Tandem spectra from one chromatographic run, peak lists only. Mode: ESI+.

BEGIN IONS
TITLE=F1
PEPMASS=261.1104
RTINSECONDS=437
96.045 84
99.043 107
127.073 103
146.085 113
189.127 117
207.139 126
208.136 115
209.157 209
227.167 94
261.110 999
END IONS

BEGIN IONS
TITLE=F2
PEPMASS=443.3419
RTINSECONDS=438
95.083 100
147.115 100
161.093 205
299.235 79
313.278 91
382.315 86
425.338 134
427.325 141
441.316 84
443.337 999
END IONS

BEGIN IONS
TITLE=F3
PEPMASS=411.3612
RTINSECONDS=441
95.089 262
133.112 270
159.114 259
166.184 277
237.183 277
333.207 259
377.879 284
392.348 660
393.346 470
411.363 999
END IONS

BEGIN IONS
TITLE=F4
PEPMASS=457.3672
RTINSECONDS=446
109.101 322
165.093 379
201.164 432
203.141 477
249.217 371
300.240 322
313.282 465
421.343 514
439.359 999
455.352 787
END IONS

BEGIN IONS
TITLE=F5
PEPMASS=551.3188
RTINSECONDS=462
97.102 113
211.126 105
275.153 123
355.074 131
477.248 134
507.363 140
513.379 120
535.406 169
549.371 154
551.321 999
END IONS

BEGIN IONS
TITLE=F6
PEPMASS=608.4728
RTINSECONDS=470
133.085 64
309.171 64
309.278 999
310.283 172
311.283 118
327.228 150
395.363 74
591.444 185
606.426 111
608.472 272
END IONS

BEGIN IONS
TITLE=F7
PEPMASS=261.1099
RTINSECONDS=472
167.066 81
184.101 77
207.136 88
209.159 55
225.143 107
226.156 68
227.161 70
245.045 90
259.154 99
261.109 999
END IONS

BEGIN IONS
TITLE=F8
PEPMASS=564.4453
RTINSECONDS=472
133.083 253
251.127 228
284.299 234
298.136 253
309.278 999
309.316 222
411.361 294
529.373 210
547.422 234
561.412 204
END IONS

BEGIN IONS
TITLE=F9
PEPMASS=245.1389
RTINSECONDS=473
91.967 856
97.096 921
112.077 869
117.077 999
125.098 830
135.079 779
136.080 818
189.114 792
209.107 869
219.215 921
END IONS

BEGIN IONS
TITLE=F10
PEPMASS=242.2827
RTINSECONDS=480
81.071 186
105.032 136
109.104 212
196.123 139
212.927 192
223.179 93
225.137 119
242.284 999
END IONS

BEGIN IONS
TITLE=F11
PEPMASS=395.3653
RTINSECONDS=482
95.083 228
133.088 245
135.112 193
159.114 285
173.132 210
195.120 235
241.197 174
377.327 177
378.331 183
395.367 999
END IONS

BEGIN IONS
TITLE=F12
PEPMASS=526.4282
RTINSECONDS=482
89.060 341
133.086 608
173.005 341
177.119 444
327.209 378
353.657 300
495.888 288
509.406 600
523.367 341
526.428 999
END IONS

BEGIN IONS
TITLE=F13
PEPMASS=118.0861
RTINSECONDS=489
78.213 29
118.086 999
END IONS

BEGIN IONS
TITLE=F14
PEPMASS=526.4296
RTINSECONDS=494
117.093 227
177.125 187
227.131 203
253.138 179
485.361 243
491.371 201
503.330 155
509.406 173
511.390 265
526.427 999
END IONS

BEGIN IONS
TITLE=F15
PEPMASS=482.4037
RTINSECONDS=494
143.080 646
144.062 554
161.091 840
283.173 603
337.123 749
465.375 999
466.378 634
467.391 737
480.383 670
482.399 859
END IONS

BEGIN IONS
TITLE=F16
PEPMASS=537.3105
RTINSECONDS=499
85.102 185
143.104 275
163.085 227
425.334 182
431.192 182
506.775 194
534.378 233
535.383 222
535.433 236
537.306 999
END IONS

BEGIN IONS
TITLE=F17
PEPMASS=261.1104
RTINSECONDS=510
96.978 89
125.097 80
129.090 118
161.126 103
163.113 100
167.102 91
190.165 80
218.139 80
227.160 103
261.111 999
END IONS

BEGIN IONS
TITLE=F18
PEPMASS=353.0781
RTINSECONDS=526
95.083 238
151.096 265
175.037 232
184.976 195
195.170 225
209.081 265
209.109 192
313.672 192
351.213 999
353.076 417
END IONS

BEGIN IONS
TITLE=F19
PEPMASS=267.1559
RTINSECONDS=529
90.933 102
132.990 114
168.116 92
189.940 86
195.125 94
209.115 99
231.134 87
248.150 151
251.131 91
267.157 999
END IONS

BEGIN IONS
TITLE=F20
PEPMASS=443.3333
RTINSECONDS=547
83.088 135
101.057 117
190.044 149
207.056 137
233.076 173
297.125 131
337.105 145
341.190 127
389.172 161
443.334 999
END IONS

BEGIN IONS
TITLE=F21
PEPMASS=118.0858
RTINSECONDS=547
100.036 321
118.087 999
END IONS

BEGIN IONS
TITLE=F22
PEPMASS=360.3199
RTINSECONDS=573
105.074 211
106.078 36
125.070 22
163.139 999
164.141 163
165.151 20
239.227 21
343.283 23
344.282 25
END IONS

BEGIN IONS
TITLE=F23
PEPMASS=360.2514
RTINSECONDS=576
91.073 26
105.054 191
163.108 999
164.110 128
165.112 30
191.100 25
218.170 24
226.995 20
358.261 31
END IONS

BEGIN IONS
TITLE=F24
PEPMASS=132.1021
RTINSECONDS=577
86.096 920
89.070 94
112.018 141
114.094 102
132.104 999
END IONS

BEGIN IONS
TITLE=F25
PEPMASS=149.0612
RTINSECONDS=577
80.948 116
105.034 264
109.078 114
122.088 108
124.971 100
133.074 141
135.180 129
136.108 141
139.159 110
149.059 999
END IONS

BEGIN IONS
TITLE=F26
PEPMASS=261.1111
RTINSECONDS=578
82.945 42
101.061 64
176.107 42
205.091 41
207.097 42
218.160 50
225.156 46
227.161 46
245.135 42
261.111 999
END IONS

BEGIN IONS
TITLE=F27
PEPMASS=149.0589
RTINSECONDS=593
80.948 183
105.034 249
105.089 98
107.058 122
110.080 117
149.060 999
END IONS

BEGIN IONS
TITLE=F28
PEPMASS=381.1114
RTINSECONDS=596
107.968 999
181.080 871
204.079 742
226.960 871
243.943 714
304.850 999
310.187 785
315.153 856
337.113 899
337.186 728
END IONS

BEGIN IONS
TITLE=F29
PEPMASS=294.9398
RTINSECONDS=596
90.976 978
120.981 195
155.095 389
158.964 999
172.084 342
198.082 246
198.131 216
226.953 925
228.954 208
247.041 255
END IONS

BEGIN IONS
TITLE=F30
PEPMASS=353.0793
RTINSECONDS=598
158.961 79
189.111 68
206.896 81
230.140 199
230.167 81
231.142 118
232.938 77
343.187 89
351.218 164
353.077 999
END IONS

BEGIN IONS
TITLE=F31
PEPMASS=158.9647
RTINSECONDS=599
90.976 368
97.967 516
112.956 384
113.963 999
115.974 401
116.966 329
118.941 494
131.974 840
139.964 373
141.956 823
END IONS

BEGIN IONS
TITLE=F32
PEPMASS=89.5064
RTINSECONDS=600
76.045 30
77.997 111
79.017 93
86.012 81
86.957 89
87.003 999
88.003 104
END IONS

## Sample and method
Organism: Homo sapiens
Mass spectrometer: maXis
Preparation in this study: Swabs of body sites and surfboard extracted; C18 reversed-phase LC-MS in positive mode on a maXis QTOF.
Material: surfboard surface swab
Method: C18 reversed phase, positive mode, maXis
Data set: Surferbiome Ireland
Accession: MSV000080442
